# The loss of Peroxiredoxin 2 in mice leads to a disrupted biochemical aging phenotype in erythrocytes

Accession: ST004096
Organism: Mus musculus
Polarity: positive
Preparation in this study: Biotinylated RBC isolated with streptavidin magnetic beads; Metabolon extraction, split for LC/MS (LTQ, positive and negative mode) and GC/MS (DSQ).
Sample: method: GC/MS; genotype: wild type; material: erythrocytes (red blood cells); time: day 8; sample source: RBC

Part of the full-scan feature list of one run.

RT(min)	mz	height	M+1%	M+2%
15.94	95.7	1.5e5	-	-
15.94	57.1	8.5e4	-	-
15.94	220.3	7.2e4	-	-
15.94	131.1	6.4e4	-	-
15.95	191.4	2.0e5	-	-
15.95	194.1	7.5e4	-	-
15.95	415.2	1.2e5	-	-
15.95	89.1	6.6e4	-	-
15.96	205.0	1.4e5	-	-
15.96	149.1	9.2e4	-	-
15.96	134.0	7.7e4	-	-
15.96	203.9	6.2e4	-	-
15.96	339.0	6.1e4	-	-
15.96	190.5	1.5e5	-	-
15.97	146.6	1.5e5	-	-
15.97	327.6	7.0e4	-	-
15.97	219.1	6.2e4	-	-
15.98	72.1	1.2e5	-	-
15.98	297.4	8.5e4	-	-
15.98	129.0	6.7e4	-	-
15.99	119.0	1.1e5	-	-
15.99	176.0	6.4e4	-	-
16.00	328.1	7.4e4	-	-
16.00	339.4	6.8e4	-	-
16.01	96.8	1.0e5	14	-
16.01	431.3	7.1e4	-	-
16.01	253.1	7.6e4	-	-
16.02	326.4	7.6e4	-	-
16.02	252.7	6.3e4	-	-
16.02	194.2	6.1e4	-	-
16.03	131.1	6.1e4	-	-
16.03	210.2	7.3e4	-	-
16.03	503.4	6.2e4	-	-
16.04	205.3	1.8e5	-	-
16.04	194.4	7.8e4	-	-
16.04	81.2	6.1e4	-	-
16.04	146.1	9.6e4	-	-
16.04	76.9	7.2e4	-	-
16.05	295.1	6.5e4	-	-
16.05	209.9	6.2e4	-	-
16.06	204.4	9.2e4	-	-
16.06	190.5	1.5e5	-	-
16.06	148.1	1.4e5	-	-
16.06	163.2	7.6e4	-	-
16.07	135.0	1.2e5	-	-
16.07	194.1	7.6e4	-	-
16.07	219.1	7.6e4	-	-
16.08	164.9	6.5e4	-	-
16.09	415.1	1.1e5	44	-
16.09	266.4	1.1e5	-	-
16.09	223.1	7.1e4	-	-
16.09	325.3	1.6e5	-	-
16.09	324.5	7.1e4	-	-
16.09	88.4	6.0e4	-	-
16.10	135.3	1.0e5	-	-
16.10	162.9	9.6e4	-	-
16.11	220.8	1.7e5	-	-
16.11	115.0	7.0e4	-	-
16.11	175.9	6.1e4	-	-
16.11	130.8	6.2e4	-	-
16.11	328.2	8.9e4	-	-
16.11	63.9	7.0e4	-	-
16.11	204.4	6.8e4	-	-
16.12	95.3	7.6e4	-	-
16.12	192.1	1.9e5	-	-
16.12	268.2	7.7e4	-	-
16.13	71.5	8.0e4	-	-
16.14	356.0	9.4e4	-	-
16.14	78.2	6.5e4	-	-
16.14	430.0	1.3e5	-	-
16.14	204.7	8.6e4	-	-
16.14	431.2	7.6e4	-	-
16.15	203.8	8.6e4	-	-
16.15	253.1	7.5e4	-	-
16.15	280.1	1.4e5	-	-
16.16	205.6	2.0e5	-	-
16.16	249.1	1.1e5	-	-
16.16	400.5	6.9e4	-	-
16.16	269.0	6.6e4	-	-
16.17	132.6	9.3e4	-	-
16.17	163.1	7.0e4	-	-
16.17	340.4	1.5e5	-	-
16.17	119.0	1.1e5	-	-
16.17	328.0	9.1e4	-	-
16.17	222.2	6.4e4	-	-
16.18	355.5	7.6e4	-	-
16.19	72.2	2.0e5	-	-
16.19	326.1	8.5e4	-	-
16.19	103.0	6.6e4	-	-
16.19	149.1	9.1e4	-	-
16.19	71.4	8.6e4	-	-
16.19	177.1	1.1e5	-	-
16.19	414.7	8.3e4	-	-
16.19	189.0	6.6e4	-	-
16.20	430.3	7.5e4	-	-
16.20	203.2	6.4e4	-	-
16.21	95.7	1.5e5	-	-
16.21	428.8	9.1e4	-	-
16.21	250.1	8.8e4	-	-
16.21	325.1	2.1e5	-	-
16.21	145.7	6.1e4	-	-
16.22	324.2	6.7e4	-	-
16.22	280.4	1.8e5	-	-
16.22	265.2	1.3e5	-	-
16.22	339.3	9.4e4	-	-
16.22	251.1	9.1e4	-	-
16.22	197.1	9.0e4	-	-
16.22	76.9	8.8e4	-	-
16.22	72.0	7.8e4	-	-
16.22	176.8	6.2e4	-	-
16.23	204.7	1.3e5	-	-
16.23	264.8	6.5e4	-	-
16.23	178.4	5.9e4	-	-
16.24	146.2	1.5e5	-	-
16.24	205.8	2.2e5	-	-
16.24	415.1	1.1e5	-	-
16.24	189.3	5.9e4	-	-
16.24	205.2	1.7e5	-	-
16.24	179.2	6.7e4	-	-
16.25	96.8	1.1e5	-	-
16.25	266.1	1.0e5	-	-
16.25	399.0	8.2e4	-	-
16.26	267.1	2.1e5	-	-
16.26	355.1	1.7e5	-	-
16.26	135.1	9.4e4	-	-
16.26	284.3	7.2e4	-	-
16.26	190.3	9.4e4	-	-
16.26	253.2	6.7e4	-	-
16.26	219.1	6.9e4	-	-
16.27	134.2	7.4e4	-	-
16.27	415.9	6.7e4	-	-
16.27	329.0	6.0e4	-	-
16.27	279.1	7.3e4	-	-
16.27	401.2	6.6e4	-	-
16.28	430.2	9.7e4	-	-
16.28	283.1	1.9e5	-	-
16.29	117.0	8.2e4	-	-
16.30	279.9	1.0e5	-	-
16.30	220.4	6.9e4	-	-
16.30	177.0	1.1e5	-	-
16.30	326.2	8.7e4	-	-
16.31	132.6	1.2e5	-	-
16.31	134.2	8.2e4	-	-
16.31	328.1	6.4e4	-	-
16.31	340.2	1.1e5	-	-
16.31	135.3	8.5e4	-	-
16.32	222.1	6.5e4	-	-
16.33	203.2	5.9e4	-	-
16.33	148.7	9.1e4	-	-
16.33	475.1	6.4e4	-	-
16.34	97.0	1.0e5	-	-
16.34	210.1	7.8e4	-	-
16.34	96.4	2.0e5	-	-
16.34	203.9	8.8e4	-	-
16.35	149.2	9.5e4	-	-
16.36	279.4	7.4e4	-	-
16.36	205.0	1.2e5	-	-
16.36	132.1	8.6e4	-	-
16.36	195.1	6.9e4	-	-
16.37	96.8	9.0e4	-	-
16.37	188.8	5.9e4	-	-
16.37	146.5	1.3e5	-	-
16.37	55.1	7.1e4	-	-
16.37	134.0	6.4e4	-	-
16.37	71.1	6.1e4	-	-
16.38	328.0	7.9e4	-	-
16.38	128.3	6.5e4	-	-
16.38	146.1	8.2e4	-	-
16.38	176.2	6.6e4	-	-
16.38	87.1	6.2e4	-	-
16.38	57.2	6.0e4	-	-
16.38	344.2	6.0e4	-	-
16.38	155.2	6.0e4	-	-
16.38	149.1	9.3e4	-	-
16.38	310.0	8.7e4	-	-
16.39	129.1	2.2e5	-	-
16.39	342.0	2.1e5	-	-
16.39	119.1	8.6e4	-	-
16.39	205.5	1.4e5	-	-
16.39	95.2	9.0e4	-	-
16.39	222.2	7.6e4	-	-
16.39	131.1	7.4e4	-	-
16.39	102.8	7.4e4	-	-
16.40	340.4	1.2e5	-	-
16.40	204.6	8.8e4	-	-
16.40	309.2	6.8e4	-	-
16.40	69.1	6.3e4	-	-
16.40	75.4	1.1e5	-	-
16.40	115.1	7.6e4	-	-
16.40	197.2	6.8e4	-	-
16.40	324.2	6.7e4	-	-
16.40	431.3	6.3e4	-	-
16.41	295.1	6.6e4	-	-
16.41	96.0	2.8e5	-	-
16.41	72.2	1.5e5	-	-
16.42	326.7	8.5e4	-	-
16.42	220.7	9.0e4	-	-
16.42	223.1	7.2e4	-	-
16.42	95.3	6.3e4	-	-
16.43	134.5	8.9e4	-	-
